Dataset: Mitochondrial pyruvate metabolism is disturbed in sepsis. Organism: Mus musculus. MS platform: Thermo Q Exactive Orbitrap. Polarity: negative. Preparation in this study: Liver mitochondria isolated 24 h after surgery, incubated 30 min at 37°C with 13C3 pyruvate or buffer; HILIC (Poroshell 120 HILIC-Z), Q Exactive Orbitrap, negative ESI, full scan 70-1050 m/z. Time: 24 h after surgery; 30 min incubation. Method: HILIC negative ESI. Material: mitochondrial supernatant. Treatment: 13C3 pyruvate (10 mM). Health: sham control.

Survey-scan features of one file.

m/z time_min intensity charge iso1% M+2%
274.029 6.65 1.1e6 - - -
179.073 6.65 1.0e6 - - -
239.093 6.65 7.9e5 - - -
273.031 6.65 7.6e5 - - -
156.087 6.65 5.7e5 - - -
156.085 6.66 2.0e6 - - -
112.098 6.66 9.2e5 - - -
139.080 6.66 5.1e5 - - -
138.074 6.66 4.7e5 - - -
155.079 6.66 4.0e5 - - -
113.024 6.70 1.8e6 - - -
155.002 6.71 7.0e6 - - -
113.024 6.76 2.0e6 - - -
210.999 6.76 3.6e5 - - -
140.108 6.77 3.0e6 - - -
174.954 6.77 1.1e6 - - -
202.987 6.77 8.5e5 - - -
353.941 6.81 9.3e5 - - -
211.919 6.81 5.7e5 - - -
447.901 6.81 5.6e5 - - -
393.961 6.81 4.4e5 - - -
384.964 6.81 3.6e5 - - -
289.895 6.81 3.2e5 - - -
288.898 6.82 3.0e5 - - -
113.024 6.84 1.8e6 - - -
308.170 6.85 3.4e5 - - -
113.024 6.98 1.9e6 - - -
316.120 6.98 8.0e5 1 12 -
98.061 7.00 5.4e5 - - -
132.067 7.07 5.9e5 - - -
303.960 7.10 1.7e6 - - -
184.896 7.10 1.0e6 - - -
308.206 7.14 3.3e5 - - -
113.024 7.15 1.9e6 - - -
280.175 7.17 5.8e5 - - -
190.108 7.18 3.1e5 - - -
155.002 7.31 9.3e6 - - -
302.962 7.31 1.1e6 - - -
183.898 7.31 5.2e5 - - -
187.010 7.31 3.3e5 - - -
90.934 7.31 3.1e5 - - -
141.019 7.32 3.2e5 - - -
234.969 7.32 3.0e5 - - -
385.962 7.50 3.9e5 - - -
354.175 7.52 3.6e5 - - -
322.185 7.63 1.7e6 - - -
262.165 7.63 1.0e6 1 16 -
368.152 7.63 6.0e5 - - -
306.191 7.67 4.2e5 - - -
155.002 7.68 1.1e7 - - -
147.030 7.68 3.2e5 - - -
209.004 7.80 4.0e5 - - -
115.921 7.85 6.7e6 - - -
207.952 7.86 7.6e5 - - -
130.087 7.88 6.6e5 - - -
345.274 7.93 3.7e5 - - -
234.969 7.93 3.6e5 - - -
318.227 7.96 1.2e6 - - -
99.006 7.97 3.0e5 - - -
209.947 8.06 3.3e5 - - -
334.079 8.08 4.5e5 - - -
158.119 8.10 6.6e6 - - -
115.921 8.16 1.0e7 - - -
87.009 8.16 5.5e6 - - -
101.024 8.16 5.5e6 - - -
117.929 8.16 3.9e6 - - -
113.024 8.16 2.4e6 - - -
300.126 8.17 4.1e6 - - -
338.199 8.18 5.2e5 - - -
234.969 8.18 3.5e5 - - -
217.002 8.22 8.4e6 - - -
96.970 8.22 4.4e6 - - -
159.122 8.23 6.1e5 - - -
338.141 8.23 4.5e5 - - -
212.075 8.25 6.6e6 - - -
234.969 8.26 3.2e5 - - -
134.047 8.28 3.9e5 - - -
326.109 8.29 4.8e5 - - -
95.025 8.35 3.1e5 - - -
234.969 8.36 3.4e5 - - -
280.167 8.36 3.3e5 - - -
301.126 8.37 4.0e5 - - -
401.129 8.39 9.4e5 - - -
94.981 8.40 3.0e6 - - -
236.870 8.40 3.5e5 - - -
223.019 8.41 3.0e6 1 8 -
283.027 8.41 8.0e5 - - -
237.871 8.41 5.5e5 - - -
295.910 8.41 3.9e5 - - -
217.002 8.42 9.8e6 - - -
172.958 8.42 1.7e6 - - -
178.973 8.42 1.0e6 - - -
305.022 8.42 9.0e5 - - -
240.121 8.42 6.7e5 - - -
238.869 8.42 6.6e5 - - -
202.145 8.42 3.8e5 - - -
234.969 8.42 3.5e5 - - -
118.933 8.42 3.5e5 - - -
239.871 8.42 3.4e5 - - -
153.056 8.43 1.5e6 - - -
301.129 8.43 4.2e5 - - -
242.872 8.43 3.7e5 - - -
201.025 8.44 3.9e6 - - -
213.908 8.44 1.1e6 - - -
172.134 8.44 8.6e5 - - -
221.955 8.44 8.1e5 - - -
234.872 8.44 5.4e5 - - -
240.870 8.45 9.0e5 - - -
175.962 8.45 7.3e5 - - -
139.038 8.45 5.5e5 - - -
136.991 8.46 3.3e5 - - -
118.030 8.48 7.5e5 - - -
183.027 8.48 5.8e5 - - -
203.023 8.48 5.7e5 - - -
400.976 8.49 5.4e5 - - -
154.947 8.49 3.4e5 - - -
156.998 8.50 4.9e5 - - -
234.969 8.51 3.6e5 - - -
205.963 8.51 3.2e5 - - -
156.991 8.55 9.3e5 - - -
134.895 8.56 4.3e5 - - -
143.991 8.57 1.1e6 - - -
169.012 8.58 1.9e6 - - -
161.914 8.58 8.0e5 - - -
481.982 8.58 4.3e5 - - -
194.906 8.58 3.5e5 - - -
317.980 8.59 5.4e5 - - -
399.978 8.61 1.5e6 - - -
398.981 8.62 1.4e6 - - -
156.001 8.62 7.7e5 - - -
267.045 8.62 4.7e5 - - -
90.924 8.62 3.7e5 - - -
213.038 8.63 5.0e5 - - -
188.017 8.63 4.0e5 - - -
146.966 8.63 3.3e5 - - -
102.056 8.63 3.3e5 - - -
240.968 8.64 7.0e5 - - -
320.970 8.65 3.9e5 - - -
106.918 8.65 3.0e5 - - -
271.939 8.66 6.1e6 - - -
185.043 8.66 4.0e6 - - -
99.009 8.66 1.5e6 - - -
299.005 8.66 1.4e6 - - -
157.012 8.66 1.1e6 - - -
108.996 8.66 4.4e5 - - -
192.955 8.66 4.4e5 - - -
199.028 8.66 4.2e5 - - -
202.949 8.66 3.5e5 - - -
345.970 8.66 3.3e5 - - -
141.014 8.66 3.3e5 - - -
171.986 8.66 3.2e5 - - -
239.945 8.67 3.9e5 - - -
218.006 8.68 6.6e5 - - -
237.977 8.68 5.2e5 - - -
320.949 8.68 3.9e5 - - -
89.926 8.69 6.8e5 - - -
435.946 8.69 4.7e5 - - -
301.980 8.69 4.5e5 - - -
300.982 8.69 4.1e5 - - -
223.950 8.69 3.4e5 - - -
317.975 8.70 1.0e7 1 8 -
208.950 8.70 6.9e6 1 5 -
318.973 8.70 2.5e6 - - -
191.947 8.70 1.2e6 - - -
291.987 8.70 5.2e5 - - -
232.996 8.70 5.1e5 - - -
272.937 8.70 3.2e5 - - -
190.949 8.71 1.0e6 - - -
270.942 8.71 1.0e6 - - -
233.994 8.71 6.2e5 - - -
212.910 8.71 5.7e5 - - -
199.059 8.71 4.8e5 - - -
191.984 8.71 4.7e5 - - -
222.953 8.71 4.1e5 - - -
143.021 8.71 3.7e5 - - -
192.945 8.71 3.7e5 - - -
218.980 8.72 1.7e6 - - -
237.971 8.72 9.4e5 - - -
238.947 8.72 5.8e5 - - -
319.952 8.72 3.7e5 - - -
249.977 8.72 3.3e5 - - -
232.975 8.72 3.1e5 - - -
335.077 8.73 7.9e5 - - -
412.932 8.73 4.6e5 - - -
344.972 8.73 3.7e5 - - -
316.977 8.74 6.5e6 - - -
219.978 8.74 1.5e6 - - -
262.970 8.74 8.6e5 - - -
361.003 8.74 4.2e5 - - -
261.028 8.74 4.2e5 - - -
264.965 8.74 3.2e5 - - -
238.968 8.74 3.0e6 - - -
290.952 8.74 1.1e6 - - -
237.950 8.74 9.8e5 - - -
410.936 8.74 3.7e5 - - -
176.960 8.74 3.5e5 - - -
362.001 8.74 3.5e5 - - -
177.958 8.74 3.2e5 - - -
368.152 8.75 1.3e6 1 18 -
220.976 8.75 6.2e5 - - -
